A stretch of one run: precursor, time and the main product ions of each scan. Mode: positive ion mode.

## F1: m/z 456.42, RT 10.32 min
major [over 25%] | 81.0703 456.4198
minor [up to 25%] | 57.0706 60.0450 70.0657 71.0860 93.0701 95.0858 107.0856 109.1013

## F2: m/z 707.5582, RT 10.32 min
major [over 25%] | 479.3500
minor [up to 25%] | 81.0704 95.0860 165.0910 379.2622 447.3235 451.3185 480.3544 495.2648

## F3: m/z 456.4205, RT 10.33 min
major [over 25%] | 456.4197
minor [up to 25%] | 60.0450 64.0255 70.0657 81.0703 93.0702 95.0859 97.1014 109.1015 147.1166

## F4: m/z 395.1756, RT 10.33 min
major [over 25%] | 98.0967 311.1166
minor [up to 25%] | 63.9313 81.0702 182.1539 312.1207

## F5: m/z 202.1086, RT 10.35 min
major [over 25%] | 161.0819
minor [up to 25%] | 93.0450 120.0557 162.0859 179.0924 202.1089

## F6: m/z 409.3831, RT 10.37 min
major [over 25%] | 81.0703 95.0858 107.0858 109.1013 121.1012 123.1168 135.1167 137.1324 149.1325
minor [up to 25%] | 69.0705

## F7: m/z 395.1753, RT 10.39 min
major [over 25%] | 98.0966 311.1167
minor [up to 25%] | 182.1537 312.1192

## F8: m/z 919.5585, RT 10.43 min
major [over 25%] | 475.2110 477.2715 491.2440 503.2452 518.2296 519.2797 535.2638 563.2653
minor [up to 25%] | 504.2512 531.2384

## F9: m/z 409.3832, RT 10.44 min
major [over 25%] | 69.0704 81.0704 95.0859 107.0857 109.1014 121.1012 123.1170 135.1167 137.1324 149.1323

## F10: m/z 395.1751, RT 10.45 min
major [over 25%] | 98.0967 311.1167
minor [up to 25%] | 182.1539 312.1208

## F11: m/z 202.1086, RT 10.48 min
major [over 25%] | 161.0820
minor [up to 25%] | 79.0296 93.0450 120.0557 121.0641 162.0862 179.0928 202.1086

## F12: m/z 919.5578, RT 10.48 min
major [over 25%] | 475.2111 477.2718 491.2445 503.2459 518.2310 519.2805 535.2786 563.2661
minor [up to 25%] | 492.2484 531.2393

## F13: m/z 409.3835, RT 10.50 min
major [over 25%] | 69.0704 81.0704 95.0859 107.0858 109.1014 121.1011 123.1170 135.1171 137.1326 149.1323

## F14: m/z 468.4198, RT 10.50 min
major [over 25%] | 69.0705 81.0704 84.0813 95.0859 107.0859 109.1017 468.4227
minor [up to 25%] | 67.0547 93.0701 121.1014

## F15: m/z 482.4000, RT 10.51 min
major [over 25%] | 69.0705 81.0704 93.0703 95.0859 107.0859 482.3998
minor [up to 25%] | 109.1015 121.1013 124.0761 135.1167

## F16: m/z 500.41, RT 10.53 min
major [over 25%] | 69.0705 81.0704 95.0859 107.0858 108.0811 133.1012 150.1275 204.1745 205.1780 500.4053

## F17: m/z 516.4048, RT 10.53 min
major [over 25%] | 81.0707 204.1754 236.2015 484.3798
minor [up to 25%] | 107.0859 121.1019 165.1518 190.1595 272.2379 346.2753

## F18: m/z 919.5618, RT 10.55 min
major [over 25%] | 420.2332 475.2133 477.2649 491.2463 503.2468 518.2331 519.2742 535.2407 535.2544 563.2675

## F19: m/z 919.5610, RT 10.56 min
major [over 25%] | 475.2135 491.2454 492.2501 503.2473 504.2545 518.2318 519.2357 535.2652 563.2662 564.2704

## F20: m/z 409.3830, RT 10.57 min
major [over 25%] | 69.0704 81.0703 95.0859 107.0857 109.1013 121.1011 123.1168 135.1168 137.1324 149.1324

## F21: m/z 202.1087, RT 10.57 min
major [over 25%] | 161.0820
minor [up to 25%] | 79.0295 93.0449 120.0557 121.0637 134.0713 162.0862 179.0929 202.1083

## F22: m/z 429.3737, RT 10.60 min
major [over 25%] | 165.0910
minor [up to 25%] | 57.0706 71.0862 95.0859 149.0960 163.1116 164.0833 177.0910 191.1067 205.1225

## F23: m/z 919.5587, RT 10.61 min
major [over 25%] | 475.2129 491.2442 503.2459 515.2460 518.2313 531.2399 535.2384 559.2347 563.2652 591.2610

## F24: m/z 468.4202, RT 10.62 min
major [over 25%] | 69.0704 81.0704 84.0812 95.0856 109.1013
minor [up to 25%] | 67.0548 93.0702 107.0858 121.1014 135.1170

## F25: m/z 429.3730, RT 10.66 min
major [over 25%] | 165.0908
minor [up to 25%] | 57.0706 71.0860 95.0859 149.0958 163.1115 164.0829 177.0909 191.1065 205.1221

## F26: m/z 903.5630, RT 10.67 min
major [over 25%] | 459.2167 460.2250 461.2306 492.2518 505.2212 519.2384 520.2446 825.5308
minor [up to 25%] | 533.2544 547.2758

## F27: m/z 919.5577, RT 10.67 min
major [over 25%] | 503.2437 515.2441 531.2388 559.2334 591.2596
minor [up to 25%] | 476.2598 485.2339 504.2506 513.2282 532.2416

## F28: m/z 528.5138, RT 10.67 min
major [over 25%] | 528.5135
minor [up to 25%] | 70.0697 78.9631 95.0857 107.0859 109.1016 133.1015 160.0326 165.0922 390.0349

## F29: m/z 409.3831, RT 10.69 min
major [over 25%] | 81.0704 95.0858 109.1014 121.1017 123.1165 137.1323 149.1326
minor [up to 25%] | 69.0705 107.0858 135.1169

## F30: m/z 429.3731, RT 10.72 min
major [over 25%] | 165.0909
minor [up to 25%] | 57.0706 71.0861 85.1017 149.0960 163.1116 164.0831 177.0909 191.1068 205.1220

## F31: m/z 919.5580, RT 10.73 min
major [over 25%] | 503.2436 515.2437 531.2388 559.2336 591.2596
minor [up to 25%] | 476.2586 485.2332 504.2497 513.2277 532.2421

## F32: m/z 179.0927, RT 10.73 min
major [over 25%] | 95.0607 137.0820
minor [up to 25%] | 56.0137 68.0500 97.0399 110.0713 136.0871 138.1027 162.1022 179.0927

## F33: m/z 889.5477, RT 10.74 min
major [over 25%] | 533.2176
minor [up to 25%] | 477.1829 487.2118 505.2224 517.2226 534.2205 543.2021 551.2269 561.2128 593.2380

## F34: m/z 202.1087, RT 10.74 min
major [over 25%] | 161.0819
minor [up to 25%] | 79.0294 93.0448 120.0556 121.0637 162.0868 179.0923 202.1086

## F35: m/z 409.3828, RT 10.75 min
major [over 25%] | 81.0703 95.0858 109.1013 121.1012 123.1167 135.1166 137.1323 149.1322
minor [up to 25%] | 107.0857 203.1798

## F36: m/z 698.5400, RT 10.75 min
major [over 25%] | 239.1249 317.1719 318.1754
minor [up to 25%] | 240.1288 311.2948 317.2057 335.1829

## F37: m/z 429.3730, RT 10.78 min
major [over 25%] | 165.0909
minor [up to 25%] | 57.0706 71.0861 95.0858 149.0963 163.1116 164.0831 177.0908 191.1065 205.1225

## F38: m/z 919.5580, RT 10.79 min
major [over 25%] | 476.2582 503.2449 504.2512 515.2449 531.2392 559.2341 591.2603
minor [up to 25%] | 485.2339 513.2289 532.2437

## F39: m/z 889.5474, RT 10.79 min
major [over 25%] | 533.2180
minor [up to 25%] | 487.2114 505.2231 515.2084 517.2242 534.2194 551.2296 561.2131 593.2388 611.2489

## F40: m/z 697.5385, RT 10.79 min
major [over 25%] | 239.1254 317.1720
minor [up to 25%] | 95.0859 203.1046 221.1137 311.2944

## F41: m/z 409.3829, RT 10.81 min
major [over 25%] | 81.0703 95.0858 109.1013 121.1013 123.1168 135.1166 137.1324
minor [up to 25%] | 107.0856 149.1323 203.1794

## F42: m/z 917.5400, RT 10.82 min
major [over 25%] | 517.2239 518.2259 535.2349 551.2295 552.2368 561.2118 579.2241
minor [up to 25%] | 503.2455 553.2397 621.2360

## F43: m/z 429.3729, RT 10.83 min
major [over 25%] | 165.0910
minor [up to 25%] | 57.0706 71.0861 149.0961 163.1119 164.0834 177.0910 191.1068 205.1224 311.2940

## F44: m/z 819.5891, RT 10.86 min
major [over 25%] | 187.0363 655.5421 656.5480
minor [up to 25%] | 81.0702 109.1012 175.0364 283.2028 389.2285 819.5903

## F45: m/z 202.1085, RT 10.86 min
major [over 25%] | 161.0819
minor [up to 25%] | 79.0295 93.0451 120.0556 162.0859 179.0922 202.1084

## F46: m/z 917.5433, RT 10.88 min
major [over 25%] | 517.2233 535.2341 551.2286 552.2361 561.2130 579.2235
minor [up to 25%] | 479.2044 518.2269 553.2394 621.2338

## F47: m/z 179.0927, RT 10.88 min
major [over 25%] | 95.0607 137.0821
minor [up to 25%] | 56.0137 68.0499 97.0401 97.0762 110.0715 136.0867 138.1022 179.0928

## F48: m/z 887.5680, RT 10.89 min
major [over 25%] | 459.2172 473.2331 515.2430 533.2543 575.2662 593.2751 809.5366 827.5456 828.5474 887.5649

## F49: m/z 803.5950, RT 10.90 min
major [over 25%] | 187.0365
minor [up to 25%] | 639.5443 803.6011

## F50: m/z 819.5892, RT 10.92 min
major [over 25%] | 187.0363 655.5433 656.5472
minor [up to 25%] | 81.0703 283.2030 351.2670 389.2300 819.5858

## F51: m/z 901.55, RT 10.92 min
major [over 25%] | 499.2125 529.2238 545.2183 573.2128
minor [up to 25%] | 517.2233 518.2302 535.2353 546.2217 555.2032 605.2392

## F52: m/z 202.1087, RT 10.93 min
major [over 25%] | 161.0820
minor [up to 25%] | 79.0295 93.0451 120.0557 121.0639 134.0708 162.0868 179.0927 202.1088

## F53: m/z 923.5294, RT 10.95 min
major [over 25%] | 551.2051
minor [up to 25%] | 552.2084 569.2169 585.2125 586.2170 595.1954 596.1998 601.2448 627.2205 645.2327

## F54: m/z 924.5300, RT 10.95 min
major [over 25%] | 551.2052 552.2085
minor [up to 25%] | 569.2148 570.2215 585.2084 586.2144 595.1946 596.1983 645.2304 646.2382

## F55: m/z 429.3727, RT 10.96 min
major [over 25%] | 165.0909
minor [up to 25%] | 57.0706 71.0861 95.0859 149.0961 163.1115 164.0834 177.0908 191.1063 205.1223

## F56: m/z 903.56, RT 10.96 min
major [over 25%] | 500.2175 545.2189 546.2219 547.2242 574.2168
minor [up to 25%] | 499.2127 517.2230 518.2273 529.2230 530.2271

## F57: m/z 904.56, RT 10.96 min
major [over 25%] | 500.2170 501.2227 519.2329 530.2263 531.2326 545.2186 546.2217 547.2237 575.2179
minor [up to 25%] | 574.2158

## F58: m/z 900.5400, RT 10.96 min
major [over 25%] | 517.2238 545.2186 573.2133
minor [up to 25%] | 499.2129 527.2080 529.2238 535.2352 555.2029 561.2130 605.2394

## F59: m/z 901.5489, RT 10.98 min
major [over 25%] | 545.2189 573.2137
minor [up to 25%] | 499.2132 517.2239 518.2278 529.2239 546.2225 555.2034 574.2172 605.2395

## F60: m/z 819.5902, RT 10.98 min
major [over 25%] | 187.0366 655.5432 656.5434
minor [up to 25%] | 188.0419 389.2298 419.3309 819.5877

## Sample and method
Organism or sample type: Euphorbiaceae
Mass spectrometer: Q-Exactive Plus
Preparation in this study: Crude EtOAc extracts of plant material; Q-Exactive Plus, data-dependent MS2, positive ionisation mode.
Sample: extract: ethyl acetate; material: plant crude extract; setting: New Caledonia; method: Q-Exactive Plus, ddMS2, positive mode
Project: New Caledonian Euphorbiaceae part1
Tags: euphorbiaceae, new-caledonia
